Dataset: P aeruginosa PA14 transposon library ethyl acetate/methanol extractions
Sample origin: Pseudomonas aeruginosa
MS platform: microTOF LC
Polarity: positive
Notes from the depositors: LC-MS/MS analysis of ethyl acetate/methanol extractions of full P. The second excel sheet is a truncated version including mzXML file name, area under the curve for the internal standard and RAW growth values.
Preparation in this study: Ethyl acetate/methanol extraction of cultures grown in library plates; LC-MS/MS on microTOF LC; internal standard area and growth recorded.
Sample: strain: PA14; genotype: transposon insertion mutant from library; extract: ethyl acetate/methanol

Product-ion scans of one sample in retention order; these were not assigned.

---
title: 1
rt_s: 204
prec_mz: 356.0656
mz_array: [179.0605, 207.0562, 208.0579, 219.0215, 225.0697, 226.0608, 237.0331, 238.0318, 253.0442, 255.0392, 273.0530, 274.0520, 291.0621, 317.0475]
intensity_array: [55, 100, 13, 15, 29, 9, 43, 11, 29, 32, 75, 16, 14, 9]

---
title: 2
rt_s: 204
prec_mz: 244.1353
mz_array: [131.0488, 132.0504, 146.0564, 158.0563, 159.0677, 172.0755, 173.0832, 175.0578, 184.0729, 185.0792, 198.0893, 200.0834, 212.1011, 216.1005]
intensity_array: [14, 19, 29, 35, 100, 36, 20, 16, 39, 19, 39, 20, 27, 15]

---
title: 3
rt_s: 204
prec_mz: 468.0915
mz_array: [179.0607, 184.0906, 207.0560, 225.0629, 237.0318, 244.0367, 244.1579, 247.0467, 253.0447, 254.1587, 255.0415, 262.0539, 273.0509, 346.1276]
intensity_array: [5, 5, 25, 7, 7, 4, 8, 100, 13, 5, 8, 6, 12, 4]

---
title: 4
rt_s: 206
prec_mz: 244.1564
mz_array: [153.0401, 156.0830, 158.0642, 159.0661, 160.0733, 172.0751, 176.0676, 184.0743, 185.0795, 186.0556, 187.0641, 200.0858, 212.1086, 242.1584]
intensity_array: [6, 6, 11, 100, 13, 23, 15, 49, 11, 17, 5, 6, 18, 13]

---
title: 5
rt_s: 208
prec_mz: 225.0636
mz_array: [130.0402, 152.0525, 153.0428, 170.0621, 171.0472, 179.0590, 180.0681, 181.0697, 184.0787, 193.9483, 197.0758, 207.0557, 208.0614, 225.0642]
intensity_array: [5, 5, 4, 6, 4, 100, 25, 5, 6, 3, 7, 34, 7, 17]

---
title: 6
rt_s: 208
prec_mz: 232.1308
mz_array: [117.0543, 121.0672, 128.9990, 146.0576, 147.0642, 158.0560, 159.0703, 160.0691, 173.0778, 175.0626, 177.0754, 214.1183, 230.1529, 232.1313]
intensity_array: [5, 5, 6, 17, 9, 7, 15, 7, 6, 55, 6, 6, 50, 100]

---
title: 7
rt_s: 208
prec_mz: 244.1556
mz_array: [101.9426, 120.0384, 145.0488, 146.0574, 159.0671, 160.0616, 172.0759, 174.0501, 175.0597, 183.0971, 184.0780, 185.0833, 188.1092, 242.1542]
intensity_array: [11, 17, 7, 13, 100, 9, 40, 7, 13, 9, 24, 16, 8, 31]

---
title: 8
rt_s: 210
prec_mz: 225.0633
mz_array: [102.0327, 134.0499, 140.9481, 152.0458, 153.0506, 170.0637, 171.0601, 179.0608, 180.0674, 181.0672, 197.0733, 207.0571, 208.0621, 212.0527]
intensity_array: [4, 4, 3, 12, 8, 6, 5, 100, 37, 6, 5, 28, 6, 8]

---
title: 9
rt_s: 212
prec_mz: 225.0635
mz_array: [119.9686, 125.0408, 137.0705, 140.0416, 152.0521, 154.0549, 156.0670, 179.0601, 180.0661, 197.0766, 207.0558, 208.0803, 212.0574, 225.0658]
intensity_array: [4, 3, 4, 4, 6, 4, 3, 100, 61, 7, 22, 4, 7, 7]

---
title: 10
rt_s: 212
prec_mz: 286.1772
mz_array: [130.0654, 144.0486, 145.1026, 159.0672, 160.0708, 162.0584, 172.0716, 175.0625, 184.0720, 186.0877, 188.0689, 198.0906, 270.1856, 284.1839]
intensity_array: [9, 9, 8, 100, 13, 13, 34, 11, 10, 20, 13, 31, 49, 15]

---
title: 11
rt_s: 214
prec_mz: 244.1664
mz_array: [120.0455, 146.0564, 159.0661, 160.0701, 162.0478, 172.0748, 173.0809, 174.0520, 175.0611, 184.0742, 185.0843, 186.0963, 242.1570, 244.1698]
intensity_array: [4, 5, 56, 6, 4, 14, 7, 4, 3, 18, 6, 4, 5, 100]

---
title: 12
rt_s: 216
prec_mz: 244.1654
mz_array: [120.0525, 130.0571, 145.0567, 146.0577, 147.0655, 159.0682, 160.0711, 172.0758, 174.0600, 175.0656, 184.0751, 185.0828, 186.0867, 242.1578]
intensity_array: [5, 8, 5, 10, 4, 100, 12, 49, 4, 12, 13, 11, 10, 17]

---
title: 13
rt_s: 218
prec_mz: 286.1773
mz_array: [132.0452, 147.0674, 158.0682, 159.0672, 172.0770, 175.0668, 183.0689, 184.0774, 186.0561, 188.0658, 198.0907, 199.0968, 270.1852, 286.1792]
intensity_array: [18, 11, 11, 89, 35, 26, 14, 32, 16, 12, 62, 27, 78, 100]

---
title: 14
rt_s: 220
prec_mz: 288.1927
mz_array: [158.0598, 159.0658, 160.0659, 172.0741, 175.0614, 183.0606, 184.0713, 186.0880, 189.0793, 198.0878, 270.1862, 271.1890, 286.1807, 288.1961]
intensity_array: [12, 50, 12, 32, 33, 20, 28, 22, 12, 24, 42, 40, 50, 100]

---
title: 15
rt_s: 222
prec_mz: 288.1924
mz_array: [158.0572, 159.0670, 162.0540, 171.0626, 172.0767, 174.0556, 175.0620, 184.0745, 188.0696, 198.0904, 270.1853, 271.1834, 286.1773, 288.1937]
intensity_array: [15, 49, 15, 8, 14, 9, 18, 38, 9, 17, 52, 11, 30, 100]

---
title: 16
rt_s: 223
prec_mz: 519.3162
mz_array: [149.0914, 159.0713, 243.1527, 258.1595, 260.1645, 261.1632, 262.1668, 263.0551, 272.2103, 280.0055, 310.0603, 334.2648, 361.3027, 475.0377]
intensity_array: [4, 5, 6, 15, 100, 29, 8, 6, 5, 5, 5, 8, 4, 6]

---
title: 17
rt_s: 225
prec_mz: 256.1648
mz_array: [159.0693, 172.0743, 173.0771, 175.0603, 176.0697, 183.0699, 184.0748, 185.0833, 186.0538, 188.0706, 198.0891, 199.0953, 201.0761, 212.1004]
intensity_array: [47, 33, 15, 28, 18, 25, 91, 17, 73, 17, 100, 23, 15, 14]

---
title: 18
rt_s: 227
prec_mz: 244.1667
mz_array: [130.0717, 158.0602, 159.0681, 160.0699, 168.0851, 172.0755, 173.0805, 175.0636, 176.0594, 183.0638, 184.0749, 185.0757, 242.1502, 244.1705]
intensity_array: [2, 2, 57, 5, 2, 15, 3, 4, 1, 3, 11, 5, 15, 100]

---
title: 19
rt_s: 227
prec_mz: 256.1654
mz_array: [156.0818, 158.0587, 159.0665, 162.0547, 172.0751, 174.0530, 175.0621, 183.0656, 184.0761, 185.0821, 186.0578, 198.0913, 212.1051, 226.1183]
intensity_array: [16, 27, 34, 19, 46, 13, 15, 65, 89, 21, 31, 100, 18, 16]

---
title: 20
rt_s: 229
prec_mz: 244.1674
mz_array: [130.0632, 158.0542, 159.0675, 160.0703, 168.0816, 172.0761, 173.0771, 175.0617, 184.0752, 185.0825, 186.0896, 198.0904, 242.1535, 244.1698]
intensity_array: [4, 3, 60, 7, 4, 23, 6, 11, 34, 9, 7, 5, 16, 100]

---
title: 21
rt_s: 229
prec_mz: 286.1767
mz_array: [147.0617, 158.0574, 159.0667, 160.0785, 162.0578, 172.0746, 175.0622, 183.0691, 184.0778, 186.0617, 197.0845, 198.0905, 200.0735, 270.1857]
intensity_array: [15, 14, 100, 14, 32, 34, 40, 13, 27, 17, 14, 26, 20, 21]

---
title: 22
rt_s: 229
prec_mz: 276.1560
mz_array: [100.9733, 130.0583, 132.0504, 146.0561, 147.0717, 156.0911, 160.0661, 175.0600, 179.0490, 188.0641, 202.0821, 273.2110, 274.1827, 276.1598]
intensity_array: [6, 6, 6, 20, 8, 7, 6, 100, 7, 15, 18, 8, 63, 21]

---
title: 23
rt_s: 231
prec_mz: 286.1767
mz_array: [158.0598, 159.0652, 162.0546, 172.0718, 173.0796, 174.0520, 175.0643, 183.0723, 184.0764, 188.0738, 198.0921, 212.1061, 284.2035, 286.1802]
intensity_array: [16, 82, 30, 40, 35, 18, 50, 19, 63, 23, 93, 17, 21, 100]

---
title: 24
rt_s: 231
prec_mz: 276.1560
mz_array: [137.9675, 147.0673, 159.0655, 160.0622, 162.0478, 172.0731, 175.0639, 177.0586, 178.0439, 185.0777, 188.0670, 200.1039, 223.1186, 274.1862]
intensity_array: [9, 15, 40, 9, 10, 10, 100, 7, 6, 8, 13, 12, 8, 59]

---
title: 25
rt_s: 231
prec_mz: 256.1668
mz_array: [146.0564, 147.0673, 159.0680, 169.0845, 172.0726, 174.0520, 175.0611, 184.0761, 186.0582, 188.0705, 198.0892, 214.0934, 225.1225, 256.1698]
intensity_array: [31, 24, 77, 19, 80, 30, 100, 46, 89, 32, 26, 24, 22, 38]

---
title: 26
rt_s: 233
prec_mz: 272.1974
mz_array: [158.0592, 159.0680, 160.0725, 168.0811, 172.0748, 173.0806, 175.0629, 184.0736, 185.0829, 186.0869, 198.0862, 199.0895, 270.1847, 272.2007]
intensity_array: [3, 38, 4, 4, 22, 5, 2, 36, 19, 6, 3, 2, 55, 100]

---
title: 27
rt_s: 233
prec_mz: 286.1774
mz_array: [159.0660, 160.0747, 162.0540, 172.0771, 174.0550, 175.0625, 184.0747, 186.0864, 188.0705, 196.0744, 198.0918, 203.0896, 240.1365, 286.1780]
intensity_array: [63, 14, 26, 16, 20, 47, 38, 25, 19, 13, 45, 14, 21, 100]

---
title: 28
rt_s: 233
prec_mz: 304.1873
mz_array: [130.0627, 158.0581, 159.0666, 160.0714, 162.0578, 175.0646, 176.0714, 184.0776, 185.0763, 198.0901, 212.1085, 286.1792, 287.1817, 304.1897]
intensity_array: [6, 7, 28, 8, 5, 14, 15, 14, 5, 29, 7, 100, 17, 17]

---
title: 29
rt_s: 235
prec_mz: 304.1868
mz_array: [144.0375, 147.0750, 158.0511, 159.0650, 174.0564, 175.0612, 176.0607, 184.0697, 198.0893, 214.0813, 228.0971, 286.1828, 287.1783, 288.1818]
intensity_array: [18, 8, 7, 21, 7, 13, 15, 14, 6, 6, 8, 100, 20, 17]

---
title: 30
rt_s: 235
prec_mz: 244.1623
mz_array: [142.0630, 145.0490, 159.0674, 160.0741, 172.0745, 172.9019, 174.0514, 175.0597, 186.0559, 187.0515, 198.0803, 200.0769, 228.1067, 242.1581]
intensity_array: [7, 10, 100, 11, 18, 7, 6, 13, 53, 7, 7, 5, 6, 11]

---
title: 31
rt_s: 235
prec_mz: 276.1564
mz_array: [106.0703, 146.0612, 147.0703, 159.0629, 160.0701, 162.0503, 174.0571, 175.0656, 186.0937, 188.0701, 189.0757, 216.1005, 273.2086, 274.1814]
intensity_array: [7, 7, 7, 19, 12, 7, 7, 100, 8, 16, 8, 8, 15, 67]

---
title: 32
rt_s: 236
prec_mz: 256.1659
mz_array: [145.0490, 146.0564, 147.0750, 159.0657, 162.0528, 170.0557, 172.0742, 173.0808, 175.0652, 184.0699, 185.0803, 186.0654, 188.0728, 256.1667]
intensity_array: [14, 11, 9, 100, 19, 15, 62, 12, 25, 14, 30, 33, 17, 26]

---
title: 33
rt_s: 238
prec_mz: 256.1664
mz_array: [146.0616, 147.0620, 159.0659, 160.0748, 172.0745, 174.0577, 175.0622, 184.0733, 185.0785, 186.0555, 188.0681, 198.0897, 201.0804, 256.1672]
intensity_array: [21, 16, 68, 16, 37, 15, 100, 32, 43, 61, 12, 18, 26, 33]

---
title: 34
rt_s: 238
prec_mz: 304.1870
mz_array: [146.0599, 147.0630, 158.0562, 159.0666, 174.0481, 175.0577, 176.0644, 186.0537, 200.0733, 201.0697, 259.1006, 286.1808, 287.1827, 304.1872]
intensity_array: [11, 8, 10, 13, 16, 38, 12, 18, 9, 10, 11, 100, 35, 16]

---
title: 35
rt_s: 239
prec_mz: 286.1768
mz_array: [158.0551, 159.0671, 160.0713, 162.0528, 172.0745, 175.0642, 183.0676, 184.0770, 186.0854, 188.0673, 198.0897, 199.0939, 212.1057, 286.1797]
intensity_array: [12, 55, 13, 15, 31, 33, 13, 33, 16, 11, 42, 13, 11, 100]

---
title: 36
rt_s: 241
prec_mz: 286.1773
mz_array: [146.0610, 158.0591, 159.0671, 160.0752, 172.0741, 175.0622, 176.0710, 183.0659, 184.0739, 185.0806, 186.0576, 188.0716, 198.0915, 286.1797]
intensity_array: [14, 16, 72, 11, 23, 41, 13, 13, 38, 17, 23, 16, 49, 100]

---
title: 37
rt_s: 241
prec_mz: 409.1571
mz_array: [85.0246, 116.0360, 140.9862, 147.0828, 149.0606, 162.0479, 167.9922, 233.0137, 234.9735, 237.0004, 245.0454, 266.0311, 322.1411, 409.1603]
intensity_array: [7, 6, 5, 7, 6, 6, 7, 5, 11, 7, 5, 5, 5, 100]

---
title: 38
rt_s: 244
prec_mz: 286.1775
mz_array: [158.0610, 159.0676, 160.0729, 162.0539, 172.0768, 175.0620, 183.0675, 184.0749, 185.0830, 186.0786, 198.0904, 199.0963, 212.1051, 286.1801]
intensity_array: [15, 54, 9, 16, 13, 17, 9, 45, 10, 11, 41, 13, 9, 100]

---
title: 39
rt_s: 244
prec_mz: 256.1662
mz_array: [146.0600, 147.0659, 159.0665, 160.0741, 172.0747, 175.0616, 184.0732, 185.0864, 186.0529, 188.0698, 198.0955, 200.0730, 202.0855, 256.1692]
intensity_array: [13, 19, 58, 10, 36, 56, 21, 10, 100, 11, 10, 17, 19, 45]

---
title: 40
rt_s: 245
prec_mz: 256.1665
mz_array: [159.0694, 160.0701, 168.0783, 172.0711, 173.0789, 175.0596, 184.0773, 185.0803, 186.0555, 188.0679, 199.0954, 231.9252, 241.0606, 256.1691]
intensity_array: [66, 11, 11, 25, 8, 61, 36, 37, 100, 27, 7, 8, 10, 66]

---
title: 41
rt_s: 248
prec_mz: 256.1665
mz_array: [146.0567, 147.0649, 159.0661, 168.0815, 172.0753, 173.0801, 174.0553, 175.0626, 184.0744, 185.0817, 186.0573, 188.0702, 198.0916, 256.1702]
intensity_array: [24, 13, 65, 8, 26, 11, 7, 100, 58, 17, 45, 20, 6, 53]

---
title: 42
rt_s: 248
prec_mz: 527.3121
mz_array: [184.0732, 185.0812, 211.1296, 256.1582, 260.1590, 268.1711, 270.1846, 271.1858, 272.1997, 341.2708, 357.1889, 361.3762, 381.2551, 503.7737]
intensity_array: [2, 5, 2, 3, 2, 4, 100, 10, 11, 2, 3, 3, 2, 3]

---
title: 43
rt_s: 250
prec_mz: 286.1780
mz_array: [158.0595, 159.0682, 162.0541, 172.0760, 175.0606, 183.0676, 184.0758, 188.0707, 198.0916, 199.0949, 212.1063, 240.1389, 284.2022, 286.1800]
intensity_array: [18, 57, 13, 24, 14, 12, 38, 10, 54, 13, 9, 10, 10, 100]

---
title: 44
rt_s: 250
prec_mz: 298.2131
mz_array: [159.0646, 160.0694, 161.0837, 172.0738, 173.0717, 180.0739, 197.0410, 199.0982, 210.0886, 211.0795, 224.1004, 225.1130, 296.1967, 298.2161]
intensity_array: [42, 9, 7, 33, 8, 10, 7, 8, 8, 7, 10, 10, 13, 100]

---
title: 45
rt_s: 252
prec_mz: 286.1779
mz_array: [146.0590, 158.0593, 159.0683, 160.0730, 162.0551, 172.0752, 175.0610, 183.0674, 184.0751, 185.0834, 186.0865, 198.0925, 284.2010, 286.1805]
intensity_array: [14, 33, 88, 15, 28, 45, 35, 18, 58, 17, 32, 67, 21, 100]

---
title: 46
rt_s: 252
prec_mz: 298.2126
mz_array: [158.0563, 159.0660, 160.0722, 172.0782, 173.0794, 183.0629, 185.0779, 196.0760, 198.0918, 199.1005, 210.0930, 216.0912, 296.2048, 298.2155]
intensity_array: [9, 35, 10, 34, 16, 12, 10, 11, 24, 10, 15, 18, 26, 100]

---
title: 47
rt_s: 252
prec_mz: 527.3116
mz_array: [159.0516, 186.0938, 215.0618, 238.0222, 252.7381, 258.1698, 270.1852, 271.1868, 300.1965, 347.0533, 357.1960, 378.1799, 381.2597, 395.6948]
intensity_array: [6, 7, 8, 8, 10, 8, 100, 8, 7, 7, 25, 7, 18, 10]

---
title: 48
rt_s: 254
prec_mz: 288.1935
mz_array: [158.0587, 159.0662, 160.0707, 162.0542, 172.0747, 175.0625, 184.0741, 185.0776, 186.0878, 188.0715, 198.0921, 199.0952, 286.1803, 288.1963]
intensity_array: [6, 42, 9, 21, 13, 13, 16, 6, 15, 6, 14, 5, 29, 100]

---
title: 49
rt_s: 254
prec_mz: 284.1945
mz_array: [146.0621, 158.0607, 159.0678, 160.0756, 162.0530, 172.0752, 175.0629, 183.0653, 184.0759, 185.0803, 186.0606, 198.0912, 202.0854, 212.1083]
intensity_array: [15, 17, 74, 17, 25, 35, 36, 27, 74, 26, 29, 100, 18, 19]

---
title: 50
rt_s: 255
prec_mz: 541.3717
mz_array: [160.0660, 184.0768, 247.0651, 270.1852, 271.1875, 272.2014, 273.2089, 286.1711, 331.1033, 395.4792, 395.9864, 414.4362, 451.4982, 470.4791]
intensity_array: [2, 3, 2, 100, 14, 89, 7, 2, 3, 3, 2, 2, 3, 3]

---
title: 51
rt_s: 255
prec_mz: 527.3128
mz_array: [162.0479, 211.1373, 253.1435, 260.1734, 268.1667, 269.2808, 270.1860, 271.1872, 272.2014, 293.9781, 357.1877, 381.2601, 405.1844, 527.3180]
intensity_array: [4, 7, 7, 14, 6, 6, 100, 11, 8, 5, 9, 6, 4, 14]

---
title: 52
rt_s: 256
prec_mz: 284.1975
mz_array: [158.0603, 159.0670, 162.0566, 172.0764, 174.0554, 175.0639, 183.0681, 184.0742, 185.0818, 186.0608, 198.0913, 199.0951, 212.1051, 284.1995]
intensity_array: [35, 100, 21, 47, 22, 32, 49, 89, 33, 23, 90, 19, 25, 59]

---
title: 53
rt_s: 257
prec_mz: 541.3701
mz_array: [270.1870, 271.1883, 272.2015, 273.2015, 286.1743]
intensity_array: [100, 13, 67, 6, 3]

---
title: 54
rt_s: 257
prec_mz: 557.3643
mz_array: [184.0798, 185.0779, 203.0270, 270.1860, 271.1891, 272.2008, 273.2029, 284.2059, 286.1802, 287.1850, 288.1977, 289.1904, 300.9811, 488.0610]
intensity_array: [7, 5, 6, 100, 24, 73, 14, 13, 59, 19, 40, 7, 6, 5]

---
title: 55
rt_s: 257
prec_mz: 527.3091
mz_array: [182.9853, 199.0325, 211.1352, 258.1578, 270.1841, 271.1895, 272.2021, 273.2038, 312.0510, 317.0590, 357.1823, 369.9695, 372.1796, 437.2025]
intensity_array: [7, 9, 15, 11, 100, 23, 81, 9, 7, 8, 8, 8, 11, 8]

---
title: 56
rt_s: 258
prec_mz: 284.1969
mz_array: [146.0586, 158.0576, 159.0676, 160.0781, 162.0538, 172.0737, 174.0540, 175.0607, 183.0664, 184.0762, 186.0653, 198.0919, 199.0971, 212.1029]
intensity_array: [22, 45, 64, 20, 25, 64, 25, 24, 60, 92, 34, 100, 22, 22]

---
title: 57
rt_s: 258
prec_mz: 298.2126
mz_array: [158.0564, 159.0651, 160.0695, 172.0730, 173.0817, 185.0779, 188.0708, 196.9696, 200.1131, 202.0836, 210.0951, 216.1100, 296.1978, 298.2162]
intensity_array: [6, 39, 11, 50, 18, 6, 6, 6, 10, 6, 9, 5, 14, 100]

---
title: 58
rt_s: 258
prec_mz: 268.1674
mz_array: [159.0684, 160.0738, 168.0795, 172.0760, 173.0830, 184.0758, 185.0825, 186.0897, 198.0909]
intensity_array: [29, 3, 11, 17, 4, 100, 39, 10, 6]

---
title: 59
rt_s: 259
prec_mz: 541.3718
mz_array: [185.0779, 270.1843, 271.1887, 272.2000, 273.2059, 284.1277, 286.1874, 321.9239, 326.3305, 342.8153, 342.9148, 377.4613]
intensity_array: [4, 87, 20, 100, 12, 2, 5, 2, 3, 3, 2, 2]

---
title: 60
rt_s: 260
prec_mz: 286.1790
mz_array: [158.0607, 159.0675, 162.0541, 172.0750, 175.0618, 183.0676, 184.0752, 185.0815, 186.0831, 198.0916, 199.0951, 212.1068, 240.1378, 286.1817]
intensity_array: [9, 43, 16, 17, 10, 13, 45, 10, 6, 48, 10, 8, 7, 100]

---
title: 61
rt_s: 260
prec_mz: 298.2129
mz_array: [145.0518, 158.0666, 159.0680, 160.0735, 172.0744, 173.0811, 174.0842, 176.0677, 186.0938, 198.0907, 211.0981, 212.1022, 296.1982, 298.2164]
intensity_array: [7, 6, 67, 6, 69, 14, 10, 6, 7, 9, 6, 8, 18, 100]

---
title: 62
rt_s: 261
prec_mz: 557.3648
mz_array: [162.0530, 198.0983, 270.1862, 271.1883, 272.2018, 273.2043, 284.1969, 285.2073, 286.1804, 287.1825, 288.1947, 289.1973, 298.1017, 549.4291]
intensity_array: [3, 3, 96, 15, 46, 7, 3, 2, 100, 15, 12, 6, 3, 2]

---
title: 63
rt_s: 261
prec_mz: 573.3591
mz_array: [159.0701, 184.0733, 185.0865, 198.0936, 226.1183, 245.0953, 272.1996, 286.1807, 287.1827, 288.1975, 289.1976, 415.7868]
intensity_array: [3, 2, 4, 4, 2, 2, 2, 100, 20, 19, 4, 2]

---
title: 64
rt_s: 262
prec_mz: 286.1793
mz_array: [158.0592, 159.0678, 162.0550, 172.0753, 175.0616, 183.0688, 184.0752, 185.0821, 186.0827, 198.0916, 199.0972, 240.1379, 284.1992, 286.1815]
intensity_array: [19, 74, 25, 28, 24, 15, 52, 11, 11, 55, 11, 9, 12, 100]

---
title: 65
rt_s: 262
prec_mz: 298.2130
mz_array: [145.0490, 158.0608, 159.0660, 160.0723, 172.0754, 173.0808, 183.0649, 184.0767, 186.0918, 198.0920, 210.0923, 213.1218, 226.1183, 296.2019]
intensity_array: [11, 14, 100, 33, 92, 20, 10, 14, 11, 16, 9, 7, 9, 37]

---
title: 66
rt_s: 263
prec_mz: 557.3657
mz_array: [189.0005, 259.1726, 270.1829, 271.0621, 271.1932, 272.1978, 273.2026, 284.2032, 286.1837, 287.1944, 288.1938, 289.1931, 320.9524, 330.9177]
intensity_array: [6, 5, 100, 8, 21, 95, 13, 23, 43, 9, 28, 16, 9, 6]

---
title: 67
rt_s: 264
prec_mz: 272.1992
mz_array: [147.0663, 159.0679, 160.0716, 168.0806, 172.0764, 173.0797, 175.0631, 184.0765, 185.0825, 186.0877, 188.0704, 198.0907, 270.1866, 272.2023]
intensity_array: [1, 38, 6, 5, 18, 4, 5, 31, 13, 5, 2, 3, 45, 100]

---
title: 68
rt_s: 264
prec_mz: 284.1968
mz_array: [158.0603, 159.0687, 160.0756, 172.0765, 174.0613, 175.0629, 176.0705, 184.0754, 185.0788, 186.0623, 188.0678, 198.0923, 199.0985, 200.1043]
intensity_array: [9, 100, 12, 38, 11, 30, 9, 37, 23, 9, 16, 35, 11, 12]

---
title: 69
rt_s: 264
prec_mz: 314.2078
mz_array: [146.0627, 159.0684, 160.0723, 163.0557, 172.0728, 175.0628, 176.0691, 183.0644, 184.0753, 185.0865, 188.0717, 198.0904, 312.2028, 314.2118]
intensity_array: [25, 55, 34, 12, 45, 14, 13, 17, 34, 25, 24, 16, 12, 100]

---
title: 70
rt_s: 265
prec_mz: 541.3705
mz_array: [185.0876, 270.1849, 271.1887, 272.2010, 273.2030]
intensity_array: [4, 100, 21, 53, 8]

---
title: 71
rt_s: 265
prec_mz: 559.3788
mz_array: [158.0564, 172.0733, 204.1390, 266.0105, 270.1862, 271.1912, 272.2040, 273.2067, 274.1718, 284.2054, 288.1980, 289.2014, 292.1645, 342.0487]
intensity_array: [5, 4, 6, 5, 100, 34, 37, 25, 10, 8, 67, 17, 8, 4]

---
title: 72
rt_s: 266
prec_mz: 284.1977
mz_array: [130.0637, 146.0588, 159.0667, 160.0735, 172.0767, 173.0778, 175.0644, 183.0643, 184.0726, 185.0837, 186.0587, 188.0742, 198.0883, 284.2018]
intensity_array: [6, 6, 63, 22, 25, 6, 10, 7, 16, 5, 10, 5, 14, 100]

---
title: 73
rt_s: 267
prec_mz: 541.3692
mz_array: [270.1853, 271.1893, 272.2009, 273.2027]
intensity_array: [85, 12, 100, 13]

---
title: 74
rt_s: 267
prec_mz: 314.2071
mz_array: [158.0621, 159.0665, 160.0725, 162.0516, 172.0770, 175.0623, 184.0737, 186.0940, 188.0702, 198.0834, 212.1116, 216.1009, 312.1977, 314.2116]
intensity_array: [10, 52, 18, 8, 35, 23, 34, 11, 15, 10, 14, 17, 13, 100]

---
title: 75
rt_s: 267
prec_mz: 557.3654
mz_array: [159.0679, 173.0867, 219.0154, 231.0818, 270.1858, 271.1958, 272.2011, 273.2050, 284.2016, 285.2122, 286.1839, 288.1987, 289.1963, 498.8224]
intensity_array: [4, 3, 3, 3, 45, 4, 100, 7, 14, 9, 9, 28, 5, 3]

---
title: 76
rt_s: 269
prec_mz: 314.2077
mz_array: [158.0583, 159.0676, 160.0713, 162.0520, 172.0764, 173.0807, 174.0552, 175.0617, 184.0759, 188.0728, 196.0827, 212.1097, 296.2034, 314.2109]
intensity_array: [15, 50, 11, 13, 33, 12, 12, 9, 33, 11, 12, 10, 10, 100]

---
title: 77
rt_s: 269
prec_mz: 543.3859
mz_array: [172.0734, 172.9860, 199.1136, 238.0912, 240.8827, 267.1033, 270.1817, 271.1878, 272.2007, 273.2072, 274.2025, 288.1944, 308.8952, 359.9846]
intensity_array: [7, 7, 7, 8, 7, 8, 20, 8, 100, 20, 7, 10, 8, 7]

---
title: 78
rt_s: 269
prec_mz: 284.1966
mz_array: [146.0591, 147.0686, 158.0584, 159.0664, 162.0539, 168.0833, 172.0745, 175.0620, 176.0694, 184.0749, 185.0804, 186.0670, 188.0690, 198.0919]
intensity_array: [15, 13, 15, 100, 31, 12, 22, 56, 25, 29, 16, 32, 28, 24]

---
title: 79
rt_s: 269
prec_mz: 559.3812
mz_array: [203.1089, 270.1862, 271.1898, 272.1994, 273.2025, 274.1780, 275.1889, 285.1711, 288.1969, 289.1971, 290.1975, 298.0690, 318.9120, 420.4141]
intensity_array: [4, 54, 6, 100, 26, 3, 6, 3, 99, 13, 6, 3, 3, 5]

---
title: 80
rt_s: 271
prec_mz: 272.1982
mz_array: [146.0649, 158.0558, 159.0678, 160.0706, 168.0809, 172.0758, 173.0778, 175.0632, 184.0747, 185.0810, 186.0846, 198.0910, 270.1847, 272.2021]
intensity_array: [1, 1, 32, 3, 3, 15, 3, 7, 22, 13, 5, 1, 36, 100]

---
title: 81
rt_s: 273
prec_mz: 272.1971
mz_array: [146.0561, 148.0664, 159.0683, 160.0704, 168.0793, 172.0757, 173.0823, 175.0612, 184.0756, 185.0812, 186.0676, 188.0750, 198.0899, 270.1855]
intensity_array: [4, 3, 100, 12, 5, 47, 12, 17, 99, 35, 12, 4, 5, 92]

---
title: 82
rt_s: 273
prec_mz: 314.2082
mz_array: [158.0616, 159.0671, 160.0757, 162.0538, 172.0764, 175.0612, 183.0690, 184.0758, 185.0803, 186.0901, 188.0689, 198.0932, 296.1981, 314.2119]
intensity_array: [9, 64, 19, 16, 46, 15, 7, 21, 9, 9, 8, 17, 11, 100]

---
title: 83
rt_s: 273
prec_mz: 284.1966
mz_array: [146.0581, 147.0683, 158.0565, 159.0684, 172.0785, 174.0578, 175.0625, 184.0755, 185.0831, 186.0546, 188.0695, 198.0889, 202.0886, 212.1064]
intensity_array: [38, 12, 11, 39, 29, 25, 89, 56, 17, 100, 26, 32, 13, 11]

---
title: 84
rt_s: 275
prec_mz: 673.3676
mz_array: [85.0304, 211.1363, 231.0717, 263.0453, 289.0047, 315.1049, 317.9675, 339.1663, 357.1795, 381.2594, 382.2856, 503.2447, 527.3246, 673.3730]
intensity_array: [10, 14, 10, 8, 8, 27, 9, 9, 15, 64, 9, 17, 23, 100]

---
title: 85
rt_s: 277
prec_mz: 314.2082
mz_array: [158.0606, 159.0671, 160.0726, 162.0550, 172.0748, 175.0609, 176.0703, 184.0738, 185.0824, 186.0904, 188.0694, 198.0880, 216.1034, 314.2115]
intensity_array: [8, 69, 13, 11, 34, 15, 19, 28, 7, 8, 7, 9, 6, 100]

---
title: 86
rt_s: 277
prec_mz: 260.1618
mz_array: [118.0634, 130.0582, 146.0609, 147.0662, 148.0739, 162.0559, 174.0539, 175.0622, 176.0678, 186.0512, 187.0601, 188.0707, 202.0834, 260.1641]
intensity_array: [4, 3, 9, 22, 5, 4, 8, 72, 7, 11, 5, 3, 4, 100]

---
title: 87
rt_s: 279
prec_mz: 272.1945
mz_array: [146.0574, 158.0641, 159.0680, 160.0739, 172.0774, 173.0834, 175.0638, 184.0746, 185.0836, 186.0628, 188.0731, 200.0677, 202.0833, 270.1863]
intensity_array: [10, 13, 87, 12, 30, 9, 48, 46, 11, 33, 8, 11, 12, 100]

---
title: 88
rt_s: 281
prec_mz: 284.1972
mz_array: [146.0577, 147.0653, 159.0656, 172.0736, 174.0524, 175.0627, 176.0690, 184.0752, 185.0817, 186.0549, 187.0565, 188.0697, 200.0697, 202.0871]
intensity_array: [25, 10, 36, 12, 21, 63, 10, 32, 21, 100, 11, 15, 16, 12]

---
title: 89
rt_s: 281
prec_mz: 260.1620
mz_array: [118.0634, 133.0483, 146.0562, 147.0654, 163.0474, 175.0616, 176.0650, 185.0864, 186.0545, 187.0594, 188.0623, 189.0744, 258.1474, 260.1633]
intensity_array: [2, 5, 12, 9, 3, 49, 9, 2, 11, 2, 12, 3, 6, 100]

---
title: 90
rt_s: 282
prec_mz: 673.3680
mz_array: [129.0570, 171.1379, 211.0856, 226.7608, 236.0592, 315.1069, 357.1880, 370.6560, 381.2629, 382.2674, 486.2879, 527.3185, 671.3536, 673.3748]
intensity_array: [9, 9, 9, 9, 8, 32, 11, 8, 65, 16, 9, 25, 8, 100]

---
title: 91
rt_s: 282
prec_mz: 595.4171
mz_array: [172.0731, 173.0863, 211.0979, 221.9490, 245.0253, 256.2562, 284.1874, 296.1985, 297.1835, 298.2155, 299.2219, 314.2138, 331.1411, 402.0468]
intensity_array: [8, 4, 5, 5, 4, 4, 5, 32, 5, 100, 27, 10, 6, 5]
